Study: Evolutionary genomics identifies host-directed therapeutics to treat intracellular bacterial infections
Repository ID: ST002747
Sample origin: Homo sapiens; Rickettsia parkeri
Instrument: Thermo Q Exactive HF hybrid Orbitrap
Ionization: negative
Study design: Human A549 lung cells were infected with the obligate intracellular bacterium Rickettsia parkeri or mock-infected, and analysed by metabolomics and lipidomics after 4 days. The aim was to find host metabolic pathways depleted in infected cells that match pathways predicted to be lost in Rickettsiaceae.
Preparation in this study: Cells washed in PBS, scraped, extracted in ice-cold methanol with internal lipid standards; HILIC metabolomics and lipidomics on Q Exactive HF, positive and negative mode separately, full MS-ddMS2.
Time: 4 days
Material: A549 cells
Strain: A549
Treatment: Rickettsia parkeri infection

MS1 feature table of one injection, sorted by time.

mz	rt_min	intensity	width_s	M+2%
439.0582	4.93	9.4e4	11	-
234.9559	4.94	1.8e5	15	-
483.2731	4.94	1.6e5	16	-
180.0157	4.94	6.4e5	6	-
181.0366	4.94	2.2e5	14	-
303.0700	4.95	2.7e5	18	-
203.0186	4.95	1.6e5	16	-
280.0424	4.96	9.9e5	18	-
136.0345	4.96	9.4e5	15	-
747.5666	4.96	8.1e5	12	14
266.0895	4.96	5.8e5	16	-
424.0856	4.96	4.0e5	6	-
132.0487	4.96	3.5e5	7	-
366.0140	4.96	2.1e5	16	-
78.0241	4.96	1.8e5	15	-
78.0256	4.96	1.4e5	15	-
278.9530	4.96	1.3e5	5	-
421.0679	4.96	1.2e5	13	-
72.2687	4.96	1.1e5	17	-
69.7602	4.96	1.1e5	17	-
334.0975	4.96	1.1e5	16	-
308.0626	4.96	1.0e5	16	-
745.5510	4.96	9.7e4	7	-
362.0920	4.96	9.4e4	13	-
135.0020	4.96	2.9e5	6	-
329.0852	4.98	7.9e5	18	-
314.1002	4.98	3.0e5	15	-
341.0391	4.98	1.5e5	13	-
331.0784	4.99	1.4e6	7	3
304.0632	4.99	7.6e5	17	-
380.0825	4.99	4.0e5	16	-
354.1056	4.99	3.8e5	6	-
90.9885	4.99	2.3e5	5	-
412.0200	4.99	1.8e5	17	-
312.0737	4.99	1.3e5	14	-
87.0087	5.00	9.6e5	5	-
311.9887	5.00	1.1e5	4	-
126.9050	5.00	9.8e5	2	-
91.0195	5.02	2.4e5	8	-
719.5355	5.03	1.0e5	12	-
61.9882	5.03	1.1e6	9	-
116.9285	5.04	5.1e5	154	-
255.8222	5.05	2.6e5	4	-
259.8161	5.05	9.0e4	4	-
187.8610	5.06	5.0e5	4	-
164.8360	5.06	4.3e5	4	-
197.8079	5.06	3.1e5	4	-
189.8580	5.06	3.0e5	4	-
257.8193	5.06	2.6e5	4	-
195.8109	5.06	2.3e5	4	-
199.8049	5.06	1.3e5	4	-
172.8678	5.06	1.1e5	6	-
132.8678	5.07	5.3e5	7	-
94.9950	5.07	4.7e5	47	-
134.8651	5.07	3.8e5	7	-
136.8630	5.07	1.5e5	9	-
181.0635	5.07	1.1e5	6	-
240.9109	5.08	9.1e4	7	-
180.8996	5.09	2.1e5	22	-
170.8708	5.09	1.3e5	7	-
136.9097	5.09	1.0e5	19	-
229.0483	5.10	1.3e5	7	-
464.3148	5.13	1.4e5	9	-
524.3359	5.15	1.6e5	10	-
126.9049	5.16	1.0e6	2	-
211.0934	5.17	1.1e5	7	-
238.1296	5.17	1.0e5	7	-
239.0773	5.17	1.0e6	10	-
566.3466	5.17	8.0e5	11	-
241.1193	5.17	1.9e5	7	-
294.0282	5.17	1.8e5	8	-
154.9961	5.17	1.3e5	20	-
492.3141	5.17	1.0e5	5	-
184.0745	5.18	6.9e5	7	31
248.0800	5.18	5.7e5	13	-
236.1139	5.18	4.8e5	8	-
338.1392	5.19	1.4e5	8	-
248.5817	5.22	1.7e5	14	-
126.9049	5.24	9.7e5	1	-
462.2993	5.24	1.0e5	9	-
747.5667	5.25	7.9e5	4	12
538.3154	5.25	7.4e5	14	-
497.1675	5.26	3.1e5	13	-
279.1271	5.26	2.2e5	3	-
94.9950	5.27	3.1e5	40	-
88.0121	5.27	1.3e5	12	-
91.0201	5.27	2.2e5	2	-
569.3659	5.27	1.0e5	8	-
568.3627	5.29	3.2e5	9	-
436.2834	5.30	8.9e5	8	-
573.3906	5.30	7.6e5	7	-
274.1119	5.30	1.5e5	8	-
500.2785	5.30	1.1e5	8	-
119.0349	5.32	1.1e5	12	-
232.9391	5.32	1.3e5	10	-
212.8814	5.32	1.3e5	8	-
317.1176	5.32	1.1e5	15	-
483.1520	5.32	9.8e4	8	-
512.2995	5.33	1.5e5	5	-
86.9938	5.35	9.2e4	9	-
